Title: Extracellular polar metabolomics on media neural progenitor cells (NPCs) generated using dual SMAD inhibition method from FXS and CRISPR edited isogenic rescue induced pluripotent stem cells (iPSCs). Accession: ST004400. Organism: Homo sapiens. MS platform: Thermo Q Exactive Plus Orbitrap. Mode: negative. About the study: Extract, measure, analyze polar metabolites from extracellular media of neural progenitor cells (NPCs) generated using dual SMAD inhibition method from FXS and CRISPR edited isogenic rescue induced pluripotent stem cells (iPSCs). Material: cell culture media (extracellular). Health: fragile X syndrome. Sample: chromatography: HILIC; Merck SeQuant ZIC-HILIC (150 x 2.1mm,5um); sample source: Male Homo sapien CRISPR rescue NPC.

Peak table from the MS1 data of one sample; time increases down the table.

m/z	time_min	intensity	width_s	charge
137.054	1.50	7.1e4	7	-
204.052	1.50	6.5e4	26	-
180.041	1.50	5.8e4	7	-
133.991	1.55	7.6e4	69	-
143.070	1.60	6.0e4	26	-
206.046	1.60	5.9e4	10	-
167.034	1.60	5.7e4	7	-
137.046	1.62	1.2e5	10	-
132.038	1.62	1.0e5	7	-
138.055	1.62	6.7e4	29	-
127.002	1.62	5.8e4	16	-
73.016	1.62	5.7e4	7	-
187.097	1.65	6.1e4	7	-
218.068	1.67	9.8e4	39	-
131.043	1.67	7.5e4	25	-
150.055	1.67	6.0e4	17	-
164.034	1.70	7.8e4	58	-
134.972	1.70	7.2e4	9	-
154.983	1.74	1.1e5	49	-
170.081	1.74	6.8e4	9	-
99.924	1.74	6.6e4	12	-
116.958	1.74	6.4e4	16	-
107.037	1.77	1.4e5	4	-
197.092	1.77	6.5e4	6	-
103.998	1.77	6.4e4	10	-
103.002	1.79	6.5e4	10	-
106.043	1.82	8.5e4	7	-
115.029	1.82	8.2e4	7	-
122.054	1.82	8.0e4	22	-
180.041	1.82	7.8e4	6	-
164.065	1.82	7.1e4	7	-
149.082	1.82	6.9e4	12	-
633.198	1.82	9.9e4	6	1
123.019	1.84	2.7e5	9	-
76.003	1.84	2.6e5	7	-
94.003	1.84	2.4e5	7	-
199.073	1.84	1.6e5	9	-
110.043	1.84	1.5e5	9	-
147.030	1.84	1.5e5	12	-
115.050	1.84	1.4e5	10	-
176.082	1.84	1.3e5	22	-
137.046	1.84	1.2e5	7	-
79.029	1.84	1.1e5	6	-
239.060	1.84	1.1e5	16	-
84.019	1.84	1.1e5	6	-
95.060	1.84	1.0e5	10	-
94.040	1.84	9.8e4	7	-
108.032	1.84	9.7e4	19	-
146.046	1.84	9.7e4	7	-
121.003	1.84	9.0e4	16	-
218.104	1.84	9.0e4	12	-
203.057	1.84	8.9e4	22	-
158.054	1.84	8.6e4	9	-
135.038	1.84	8.3e4	7	-
123.030	1.84	8.2e4	12	-
197.083	1.84	8.0e4	13	-
172.051	1.84	8.0e4	17	-
93.044	1.84	7.6e4	14	-
190.061	1.84	7.6e4	12	-
92.032	1.84	7.6e4	6	-
189.041	1.84	7.5e4	19	-
192.077	1.84	7.2e4	22	-
144.019	1.84	7.1e4	19	-
121.059	1.84	7.0e4	13	-
219.088	1.84	6.9e4	6	-
141.029	1.84	6.8e4	17	-
175.025	1.84	6.7e4	22	-
153.066	1.84	6.6e4	17	-
160.070	1.84	6.4e4	9	-
107.060	1.84	6.1e4	7	-
316.095	1.84	6.3e4	10	2
139.039	1.86	7.1e4	75	-
187.098	1.86	6.2e4	13	-
79.956	1.89	1.6e5	49	-
223.028	1.89	6.6e4	19	-
139.974	1.89	5.8e4	12	-
312.291	1.91	1.5e5	17	1
109.028	1.91	9.9e4	84	-
252.073	1.91	6.4e4	7	-
179.034	1.94	6.4e4	49	-
353.049	1.94	7.7e4	10	1
169.833	1.96	1.4e5	17	-
167.836	1.96	1.4e5	17	-
132.867	1.96	9.9e4	29	-
321.074	1.96	8.5e4	7	-
208.934	1.98	4.7e5	17	-
210.931	1.98	2.0e5	17	-
171.831	1.98	5.9e4	14	-
133.051	2.01	4.1e5	6	-
367.065	2.01	2.2e5	9	1
79.956	2.01	1.3e5	25	-
114.935	2.01	1.0e5	23	-
165.018	2.01	7.6e4	22	-
103.002	2.01	6.9e4	12	-
177.055	2.01	6.1e4	14	-
269.140	2.03	1.3e5	9	-
211.133	2.03	5.9e4	9	-
286.912	2.04	2.3e5	18	-
288.909	2.06	9.5e4	18	-
417.156	2.06	7.8e4	10	-
